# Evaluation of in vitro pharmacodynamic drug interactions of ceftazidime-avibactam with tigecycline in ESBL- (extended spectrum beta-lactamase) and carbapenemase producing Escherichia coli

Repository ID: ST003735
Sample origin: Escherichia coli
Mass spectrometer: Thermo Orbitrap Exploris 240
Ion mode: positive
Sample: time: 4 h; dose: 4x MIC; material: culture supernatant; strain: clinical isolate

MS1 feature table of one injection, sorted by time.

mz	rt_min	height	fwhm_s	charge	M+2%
157.097	4.89	5.6e5	13	-	-
132.098	4.91	5.1e6	9	-	-
158.096	4.91	1.4e6	9	-	-
302.098	4.91	7.0e5	7	-	-
550.323	4.92	5.8e6	15	1	5
408.213	4.92	2.2e6	16	-	-
372.176	4.92	1.5e6	29	-	-
581.337	4.92	8.7e5	25	-	-
326.147	4.94	2.5e6	12	-	-
86.099	4.94	1.5e6	3	-	-
540.290	4.94	6.4e5	6	-	-
489.255	4.94	6.2e5	9	-	-
556.264	4.94	6.1e5	6	-	-
87.093	4.96	1.4e6	16	-	-
104.107	4.96	6.7e5	6	-	-
186.112	4.96	6.4e5	13	-	-
257.174	4.97	4.7e6	8	1	-
132.091	4.97	9.4e5	7	-	-
440.214	4.97	7.5e5	22	-	-
64.045	4.97	6.1e5	6	-	-
288.192	4.99	5.5e6	16	1	-
291.134	4.99	1.5e6	8	-	-
447.203	4.99	8.5e5	10	-	-
143.118	4.99	8.1e5	12	-	-
373.256	4.99	8.1e5	7	-	-
352.163	4.99	7.6e5	12	-	-
213.077	4.99	6.8e5	8	-	-
133.099	5.00	3.4e6	14	-	-
334.176	5.00	2.4e6	20	-	-
492.212	5.00	2.1e6	7	1	-
197.128	5.00	1.9e6	9	-	-
171.113	5.00	1.3e6	9	-	-
626.398	5.00	1.3e6	9	1	-
310.173	5.00	1.3e6	17	-	-
319.116	5.00	1.2e6	6	-	-
145.133	5.00	9.5e5	7	-	-
371.265	5.00	9.2e5	6	-	-
388.198	5.00	7.6e5	4	-	-
367.105	5.00	7.5e5	5	-	-
279.170	5.00	5.9e5	57	-	-
503.271	5.02	3.3e6	17	1	-
380.218	5.02	3.1e6	9	1	-
254.151	5.02	2.3e6	10	-	-
409.184	5.02	2.2e6	18	1	-
72.081	5.02	1.5e6	6	-	-
393.211	5.02	1.1e6	10	-	-
254.149	5.02	7.6e5	8	-	-
563.354	5.02	5.9e5	10	-	-
88.103	5.02	5.4e5	11	-	-
557.296	5.02	5.3e5	8	-	-
132.105	5.03	5.7e6	10	-	-
86.098	5.03	2.4e6	11	-	-
254.153	5.03	1.9e6	12	-	-
598.323	5.03	1.3e6	9	1	-
86.107	5.03	1.3e6	14	-	-
591.280	5.03	1.2e6	6	1	-
642.349	5.03	7.8e5	10	-	-
727.354	5.03	7.5e5	4	-	-
388.130	5.03	7.2e5	11	-	-
63.541	5.03	6.6e5	7	-	-
293.161	5.03	6.4e5	19	-	-
195.113	5.05	2.4e6	14	-	-
336.191	5.05	1.9e6	11	1	-
132.109	5.05	1.0e6	9	-	-
132.142	5.05	8.2e5	7	-	-
254.217	5.05	7.8e5	10	-	-
132.061	5.05	7.4e5	14	-	-
374.147	5.05	6.9e5	11	-	-
265.143	5.05	5.5e5	7	-	-
255.158	5.06	5.2e6	11	1	-
633.360	5.06	2.4e6	14	1	-
725.339	5.06	1.0e6	7	1	-
228.418	5.06	1.0e6	16	-	-
734.317	5.06	7.2e5	5	-	-
70.065	5.08	2.6e6	3	-	-
158.117	5.08	6.1e5	38	-	-
316.186	5.08	5.3e5	33	-	-
132.106	5.09	4.6e6	11	-	-
86.097	5.09	4.5e6	6	-	-
624.382	5.09	2.5e6	8	1	-
86.098	5.09	1.8e6	11	-	-
132.107	5.09	1.2e6	8	-	-
230.186	5.11	1.3e6	8	-	-
254.175	5.11	6.2e5	5	-	-
372.243	5.11	5.9e5	12	-	-
160.108	5.13	8.9e5	11	-	-
599.376	5.13	8.8e5	15	-	-
582.295	5.13	8.2e5	11	1	-
281.099	5.13	7.7e5	11	-	-
390.169	5.14	1.3e6	10	1	-
330.202	5.14	9.2e5	18	-	-
74.060	5.14	8.4e5	15	-	-
322.176	5.14	6.0e5	13	-	-
664.414	5.14	5.9e5	8	-	-
397.255	5.16	1.2e6	10	-	-
302.207	5.17	1.5e6	15	-	-
69.070	5.17	1.4e6	7	-	-
414.234	5.17	5.7e5	77	-	-
371.240	5.19	3.4e6	10	-	-
428.250	5.19	1.4e6	13	1	-
117.102	5.19	9.4e5	12	-	-
458.228	5.19	8.9e5	8	1	-
104.070	5.19	7.0e5	26	-	-
240.145	5.20	2.5e6	8	1	-
646.391	5.20	1.9e6	7	1	-
440.250	5.20	1.5e6	12	1	-
321.156	5.20	1.1e6	19	-	-
579.299	5.20	8.0e5	7	1	-
276.159	5.20	8.0e5	9	-	-
181.097	5.22	9.2e5	13	-	-
243.116	5.22	6.7e5	8	-	-
577.370	5.22	6.0e5	7	1	-
130.086	5.23	5.8e5	43	-	-
118.086	5.25	4.5e6	6	-	-
69.070	5.25	2.1e6	5	-	-
259.144	5.25	1.9e6	9	-	-
342.146	5.25	1.7e6	8	1	-
120.065	5.25	1.5e6	118	-	-
90.055	5.25	1.4e6	77	-	-
277.168	5.25	9.8e5	9	-	-
635.375	5.25	8.5e5	7	1	-
358.119	5.26	3.5e6	8	1	10
686.423	5.26	2.9e6	7	1	10
245.132	5.26	1.7e6	10	-	-
548.311	5.26	1.3e6	9	1	-
256.097	5.26	1.1e6	11	-	-
649.391	5.26	1.0e6	9	1	-
84.081	5.26	1.0e6	8	-	-
708.428	5.26	8.0e5	14	1	-
625.337	5.26	7.7e5	9	1	-
639.319	5.26	6.8e5	8	1	-
593.365	5.28	4.1e6	8	1	8
217.137	5.28	2.2e6	9	1	-
525.303	5.28	2.0e6	20	-	-
187.108	5.28	1.9e6	8	-	-
545.311	5.28	7.4e5	7	-	-
449.216	5.30	2.1e6	20	1	-
547.327	5.30	1.8e6	8	1	-
144.102	5.30	1.7e6	15	-	-
534.295	5.30	1.6e6	8	1	-
637.358	5.30	1.3e6	8	-	-
481.265	5.31	3.8e6	9	1	5
69.070	5.31	3.7e6	6	-	-
366.202	5.31	1.3e6	10	-	-
227.139	5.31	1.3e6	27	-	-
497.271	5.31	7.0e5	14	-	-
408.213	5.31	6.5e5	11	-	-
458.206	5.31	6.5e5	9	-	-
513.282	5.33	5.9e5	9	1	-
639.407	5.33	5.5e5	13	-	-
217.161	5.33	5.4e5	6	-	-
72.081	5.34	4.9e6	11	-	-
72.079	5.34	8.1e5	18	-	-
356.218	5.34	6.3e5	11	-	-
664.402	5.34	6.1e5	11	1	-
382.245	5.36	3.5e6	17	1	-
215.132	5.36	8.6e5	19	-	-
562.290	5.36	8.2e5	9	1	-
171.149	5.36	7.9e5	10	-	-
433.242	5.36	7.8e5	20	-	-
588.359	5.36	5.5e5	21	-	-
213.123	5.37	3.1e6	17	-	-
70.065	5.37	3.0e6	19	-	-
424.207	5.37	2.0e6	6	1	-
293.113	5.37	1.1e6	8	-	-
625.391	5.37	1.1e6	8	-	-
132.123	5.37	8.8e5	7	-	-
412.184	5.37	8.2e5	16	-	-
218.152	5.37	6.8e5	8	-	-
215.132	5.37	6.5e5	6	-	-
534.349	5.39	5.3e6	8	1	-
86.098	5.39	1.3e6	17	-	-
159.113	5.40	6.1e6	6	-	-
610.307	5.40	8.7e5	6	1	-
115.086	5.42	1.9e6	11	-	-
132.096	5.42	1.2e6	6	-	-
132.109	5.42	7.2e5	10	-	-
479.297	5.43	6.2e6	15	1	3
211.144	5.43	5.3e6	9	1	-
638.423	5.43	3.4e6	9	1	7
546.349	5.43	3.3e6	14	1	6
178.086	5.43	3.0e6	14	1	-
209.103	5.43	2.7e6	23	-	-
86.095	5.43	1.8e6	16	-	-
601.391	5.43	1.6e6	7	1	-
577.337	5.43	1.2e6	8	1	-
229.167	5.43	1.2e6	10	-	-
691.422	5.43	1.2e6	10	1	-
257.161	5.43	1.1e6	7	-	-
587.375	5.43	8.8e5	7	-	-
580.333	5.43	8.1e5	10	-	-
642.417	5.43	6.3e5	9	-	-
70.073	5.43	5.8e5	9	-	-
182.092	5.45	1.4e6	11	-	-
300.191	5.45	1.2e6	15	1	-
197.128	5.45	1.2e6	15	-	-
228.417	5.45	8.7e5	13	-	-
559.381	5.45	6.8e5	6	-	-
60.596	5.45	5.8e5	6	-	-
374.239	5.45	5.4e5	6	-	-
84.081	5.45	5.3e5	12	-	-
673.352	5.47	3.0e6	6	1	14
173.128	5.47	2.6e6	14	-	-
295.176	5.47	1.1e6	32	-	-
350.147	5.47	9.9e5	6	-	-
319.199	5.47	9.6e5	8	-	-
114.091	5.47	6.3e5	6	-	-
539.355	5.47	5.8e5	6	-	-
657.378	5.48	6.0e6	6	1	-
453.211	5.48	2.7e6	7	1	-
629.386	5.48	1.9e6	8	1	-
566.321	5.48	1.6e6	9	1	-
437.237	5.48	1.2e6	11	-	-
677.407	5.48	1.2e6	8	1	-
667.368	5.48	8.5e5	7	-	-
379.205	5.48	7.9e5	6	-	-
457.263	5.48	7.7e5	7	-	-
603.370	5.48	7.4e5	7	-	-
226.147	5.48	6.8e5	12	-	-
695.396	5.48	6.4e5	5	-	-
169.133	5.48	5.6e5	14	-	-
164.070	5.50	4.7e6	12	1	-
92.110	5.50	4.0e6	16	-	-
72.081	5.50	2.2e6	15	-	-
384.159	5.50	1.9e6	10	1	-
156.042	5.50	1.6e6	20	-	-
612.359	5.50	1.2e6	12	1	-
112.050	5.50	5.3e5	10	-	-
116.082	5.51	3.2e6	6	-	-
429.270	5.51	2.4e6	21	1	-
634.344	5.51	1.5e6	10	1	-
132.082	5.51	8.5e5	5	-	-
360.213	5.54	5.4e6	10	1	-
233.161	5.54	4.9e6	6	1	-
574.344	5.54	6.0e5	9	-	-
221.092	5.56	1.8e6	10	-	-
226.147	5.56	1.1e6	9	-	-
537.339	5.56	7.8e5	10	-	-
585.360	5.56	7.5e5	11	1	-
394.197	5.57	1.8e6	7	1	-
640.402	5.57	1.0e6	12	1	-
159.076	5.57	8.7e5	7	-	-
209.128	5.59	5.5e6	13	1	-
227.152	5.59	1.7e6	11	-	-
343.234	5.59	1.6e6	9	1	-
575.322	5.59	1.1e6	11	1	-
322.176	5.59	6.8e5	8	-	-
120.081	5.60	5.4e6	7	-	-
212.139	5.60	1.6e6	10	1	-
588.302	5.60	9.4e5	8	1	-
118.083	5.60	7.5e5	6	-	-
274.187	5.60	6.9e5	6	-	-
444.213	5.62	5.6e6	7	1	4
596.339	5.62	2.1e6	11	1	-
669.359	5.62	8.8e5	6	1	-
603.350	5.62	5.4e5	11	-	-
72.081	5.64	2.2e6	5	-	-
182.081	5.64	8.7e5	8	-	-
70.065	5.65	2.8e6	6	-	-
296.162	5.65	8.4e5	6	-	-
589.322	5.65	7.2e5	6	1	-
344.193	5.67	7.8e5	8	1	-
644.332	5.67	6.1e5	7	1	-
521.260	5.68	7.5e5	7	1	-
408.212	5.68	6.4e5	12	1	-
122.081	5.71	5.3e6	20	-	-
297.155	5.71	7.0e5	9	-	-
452.250	5.73	2.9e6	8	1	-
488.319	5.73	2.3e6	8	1	-
358.161	5.73	1.2e6	8	1	-
255.158	5.74	9.5e5	9	-	-
227.102	5.76	4.5e6	15	1	-
70.065	5.76	3.5e6	5	-	-
378.202	5.76	3.1e6	29	-	-
118.089	5.76	1.5e6	8	-	-
257.147	5.76	1.0e6	19	-	-
120.090	5.76	7.9e5	15	-	-
119.083	5.76	7.6e5	15	-	-
377.185	5.77	2.1e6	7	1	-
118.089	5.77	1.3e6	8	-	-
118.068	5.77	6.2e5	5	-	-
216.136	5.79	3.2e6	5	-	-
454.266	5.79	9.1e5	8	1	-
215.130	5.81	4.9e6	9	-	-
237.123	5.81	2.3e6	11	1	-
70.064	5.82	3.4e6	5	1	-
314.218	5.84	3.9e6	9	1	-
431.297	5.84	2.6e6	9	1	-
215.128	5.84	1.6e6	12	-	-
329.149	5.84	1.5e6	11	1	-
577.297	5.84	1.2e6	9	1	-
140.068	5.84	5.7e5	20	-	-
70.064	5.85	4.7e6	6	1	-
546.349	5.85	4.3e6	15	-	-
320.164	5.85	6.6e5	8	-	-
441.234	5.87	2.3e6	16	1	-
356.158	5.87	2.0e6	7	1	-
169.133	5.87	1.3e6	9	-	-
253.095	5.87	7.6e5	7	-	-
592.333	5.87	7.6e5	9	-	-
370.174	5.87	6.4e5	8	-	-
340.184	5.88	1.2e6	7	-	-
237.120	5.88	9.5e5	5	-	-
228.418	5.88	8.5e5	7	-	-
397.255	5.88	6.4e5	7	-	-
70.064	5.90	5.0e6	4	-	-
374.228	5.90	4.0e6	7	1	-
588.360	5.90	1.9e6	6	1	-
72.081	5.90	1.5e6	6	-	-
447.224	5.90	1.3e6	7	1	-
603.370	5.90	9.2e5	7	1	-
146.117	5.91	5.9e6	5	-	-
141.066	5.91	2.3e6	7	1	-
502.323	5.91	1.4e6	6	1	-
288.191	5.91	1.4e6	9	-	-
273.156	5.91	8.9e5	19	-	-
308.158	5.91	5.5e5	7	-	-
500.307	5.93	2.8e6	8	1	-
215.097	5.93	1.1e6	11	1	-
136.075	5.93	6.9e5	5	-	-
512.271	5.93	6.4e5	6	-	-
76.076	5.94	4.7e6	5	-	-
429.271	5.94	2.1e6	10	-	-
574.344	5.94	1.7e6	10	-	-
566.318	5.94	1.6e6	6	-	-
182.081	5.94	1.6e6	10	-	-
352.187	5.94	8.5e5	6	-	-
435.200	5.94	5.7e5	14	-	-
495.281	5.96	2.8e6	6	1	-
302.150	5.96	1.6e6	6	-	-
144.102	5.96	1.3e6	7	-	-
547.353	5.96	1.2e6	17	-	-
611.375	5.96	1.1e6	11	-	-
559.344	5.96	1.0e6	6	1	-
136.076	5.96	1.0e6	4	-	-
617.386	5.96	8.9e5	7	1	-
61.010	5.96	5.9e5	5	-	-
471.281	5.98	5.2e6	20	1	-
488.307	5.98	4.4e6	6	1	-
274.176	5.98	3.4e6	6	1	-
630.316	5.98	1.2e6	6	1	-
217.097	5.98	7.8e5	6	-	-
427.255	5.98	7.3e5	9	-	-
312.132	5.98	5.7e5	6	-	-
152.054	5.99	6.3e6	5	-	-
357.213	5.99	4.5e6	8	1	-
131.118	5.99	3.1e6	9	1	-
397.244	5.99	2.3e6	14	1	-
623.342	5.99	6.4e5	6	-	-
213.160	5.99	6.3e5	9	-	-
431.250	5.99	5.5e5	6	-	-
150.054	6.01	8.2e5	7	-	-
344.145	6.01	6.9e5	7	-	-
114.091	6.01	5.8e5	7	-	-
173.128	6.02	5.7e6	6	1	-
578.321	6.02	2.9e6	6	1	-
681.384	6.02	9.8e5	8	1	-
643.347	6.02	9.8e5	7	1	-
603.316	6.02	9.5e5	6	1	-
228.418	6.02	6.6e5	11	-	-
150.062	6.04	1.8e6	13	-	-
543.313	6.04	1.8e6	8	1	-
248.111	6.04	1.4e6	6	-	-
248.108	6.04	1.2e6	6	-	-
355.161	6.04	1.2e6	6	-	-
706.379	6.04	7.9e5	6	-	-
61.778	6.04	6.6e5	7	-	-
156.072	6.05	6.4e6	6	-	-
721.322	6.05	2.8e6	7	1	-
150.054	6.05	2.0e6	6	-	-
471.292	6.05	1.6e6	6	1	-
358.161	6.05	1.6e6	8	1	-
66.253	6.05	6.6e5	5	-	-
552.251	6.07	6.5e6	6	1	9
372.156	6.07	5.6e6	9	1	5
511.287	6.07	2.8e6	10	1	-
737.296	6.07	1.1e6	6	1	-
133.034	6.07	1.0e6	7	-	-
628.300	6.07	9.1e5	7	1	-
709.379	6.07	6.4e5	8	-	-
247.097	6.07	6.0e5	5	-	-
376.154	6.07	6.0e5	7	-	-
401.185	6.07	5.8e5	7	-	-
351.172	6.07	5.6e5	10	-	-
122.081	6.08	5.6e6	9	-	-
655.315	6.08	3.1e6	7	1	-
575.322	6.08	2.1e6	7	1	-
677.296	6.08	1.7e6	6	1	-
138.055	6.08	1.3e6	10	-	-
157.097	6.08	1.2e6	17	-	-
109.063	6.08	8.9e5	9	-	-
606.316	6.08	5.3e5	12	-	-
520.279	6.10	5.0e6	11	1	-
344.104	6.10	4.3e6	5	1	10
150.062	6.10	2.5e6	8	1	-
532.279	6.10	2.2e6	8	1	-
667.377	6.10	1.6e6	7	-	-
611.288	6.10	1.0e6	5	-	-
129.102	6.10	9.2e5	14	-	-
74.060	6.10	8.2e5	16	-	-
